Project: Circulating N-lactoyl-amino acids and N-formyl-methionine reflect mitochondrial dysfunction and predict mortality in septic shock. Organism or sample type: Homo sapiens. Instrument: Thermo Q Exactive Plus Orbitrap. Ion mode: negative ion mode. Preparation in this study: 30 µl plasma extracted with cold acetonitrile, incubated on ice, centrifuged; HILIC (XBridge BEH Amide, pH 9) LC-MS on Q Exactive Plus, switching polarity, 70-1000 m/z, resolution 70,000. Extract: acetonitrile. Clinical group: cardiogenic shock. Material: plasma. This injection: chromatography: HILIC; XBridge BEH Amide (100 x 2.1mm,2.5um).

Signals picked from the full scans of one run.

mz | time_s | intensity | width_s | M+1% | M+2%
166.984 | 860 | 9.2e5 | 108 | - | -
168.981 | 860 | 6.4e4 | 122 | - | -
232.979 | 861 | 6.6e5 | 469 | - | -
227.005 | 861 | 5.2e5 | 114 | - | -
233.978 | 861 | 6.7e4 | 448 | - | -
229.002 | 861 | 3.8e4 | 77 | - | -
285.990 | 863 | 7.7e4 | 55 | - | -
391.289 | 864 | 6.0e4 | 9 | - | -
164.012 | 864 | 5.4e4 | 42 | - | -
172.950 | 864 | 4.4e4 | 30 | - | -
167.987 | 864 | 2.5e4 | 68 | - | -
120.038 | 864 | 2.3e4 | 95 | - | -
156.998 | 867 | 6.2e4 | 151 | - | -
175.954 | 867 | 2.6e4 | 132 | - | -
118.918 | 868 | 2.6e5 | 29 | - | -
291.028 | 868 | 8.2e4 | 691 | - | -
330.990 | 868 | 3.1e4 | 37 | - | -
336.964 | 869 | 5.4e4 | 61 | - | -
351.012 | 869 | 4.8e4 | 37 | - | -
328.984 | 869 | 4.1e4 | 35 | - | -
196.984 | 869 | 3.2e4 | 55 | - | -
358.946 | 869 | 3.1e4 | 52 | - | -
286.974 | 869 | 3.1e4 | 22 | - | -
262.955 | 871 | 5.3e4 | 59 | - | -
172.966 | 871 | 4.1e4 | 51 | - | -
391.021 | 872 | 1.4e5 | 772 | - | -
246.981 | 872 | 1.1e5 | 40 | - | -
278.001 | 872 | 4.7e4 | 73 | - | -
189.089 | 872 | 2.3e4 | 25 | - | -
220.945 | 873 | 4.9e4 | 61 | - | -
315.928 | 873 | 2.4e4 | 77 | - | -
136.991 | 874 | 5.5e4 | 164 | - | -
116.972 | 877 | 8.1e4 | 20 | - | -
204.971 | 878 | 8.7e4 | 67 | - | -
132.982 | 880 | 2.7e4 | 21 | - | -
233.924 | 882 | 1.2e5 | 255 | - | -
116.972 | 884 | 7.6e4 | 7 | - | -
374.328 | 884 | 7.1e4 | 12 | 25 | -
314.930 | 884 | 6.3e4 | 148 | - | -
130.051 | 884 | 4.2e4 | 517 | - | -
216.854 | 884 | 4.1e4 | 18 | - | -
276.943 | 884 | 4.0e4 | 60 | - | -
194.915 | 884 | 2.9e4 | 14 | - | -
255.960 | 884 | 2.8e4 | 57 | - | -
376.307 | 884 | 2.7e4 | 9 | - | -
156.944 | 885 | 6.8e4 | 90 | - | -
172.883 | 885 | 3.0e4 | 118 | - | -
101.061 | 886 | 8.3e5 | 84 | - | -
73.030 | 886 | 5.5e5 | 110 | - | -
198.991 | 886 | 6.5e4 | 67 | - | -
136.936 | 886 | 3.7e4 | 67 | - | -
268.998 | 886 | 2.4e4 | 56 | - | -
196.994 | 887 | 9.1e5 | 65 | - | -
156.001 | 887 | 9.4e4 | 182 | - | -
234.922 | 887 | 8.0e4 | 122 | - | -
311.902 | 887 | 7.9e4 | 73 | - | -
178.984 | 887 | 3.7e4 | 57 | - | -
440.885 | 887 | 3.3e4 | 51 | - | -
316.982 | 887 | 3.1e4 | 53 | - | -
158.082 | 887 | 2.7e4 | 97 | - | -
374.895 | 887 | 2.5e4 | 38 | - | -
173.958 | 889 | 6.9e5 | 478 | - | -
310.902 | 889 | 3.9e5 | 74 | - | -
119.035 | 889 | 3.7e5 | 727 | - | -
286.912 | 889 | 3.0e5 | 82 | - | -
254.961 | 889 | 2.6e5 | 60 | - | -
179.038 | 889 | 2.3e5 | 80 | - | -
288.909 | 889 | 1.4e5 | 74 | - | -
200.986 | 889 | 9.7e4 | 247 | - | -
197.994 | 889 | 9.4e4 | 61 | - | -
313.053 | 889 | 3.5e4 | 39 | - | -
234.914 | 889 | 3.0e4 | 19 | - | -
100.023 | 889 | 2.7e4 | 63 | - | -
190.036 | 889 | 2.6e4 | 22 | - | -
408.901 | 889 | 2.3e4 | 21 | - | -
172.958 | 890 | 6.8e6 | 72 | - | -
315.042 | 890 | 8.8e5 | 29 | 11 | 2
232.925 | 890 | 7.2e5 | 456 | - | -
292.892 | 890 | 2.9e5 | 72 | - | -
370.869 | 890 | 7.5e4 | 106 | - | -
257.016 | 890 | 5.6e4 | 63 | - | -
381.977 | 890 | 4.1e4 | 52 | - | -
430.836 | 890 | 2.5e4 | 22 | - | -
256.961 | 891 | 1.5e5 | 56 | - | -
209.934 | 891 | 1.4e5 | 44 | - | -
221.031 | 891 | 1.0e5 | 60 | - | -
348.935 | 891 | 8.3e4 | 26 | 28 | -
186.077 | 891 | 5.0e4 | 54 | - | -
252.924 | 891 | 4.6e4 | 18 | - | -
270.958 | 891 | 3.1e4 | 48 | - | -
257.961 | 891 | 2.4e4 | 46 | - | -
154.947 | 893 | 9.8e5 | 114 | - | -
174.955 | 893 | 4.5e5 | 144 | - | -
199.007 | 893 | 1.0e5 | 131 | - | -
474.843 | 893 | 7.9e4 | 20 | 36 | 21
334.939 | 893 | 6.0e4 | 47 | - | -
312.899 | 893 | 5.7e4 | 73 | - | -
184.995 | 893 | 4.3e4 | 76 | - | -
270.935 | 893 | 3.9e4 | 61 | - | -
242.104 | 893 | 3.1e4 | 58 | - | -
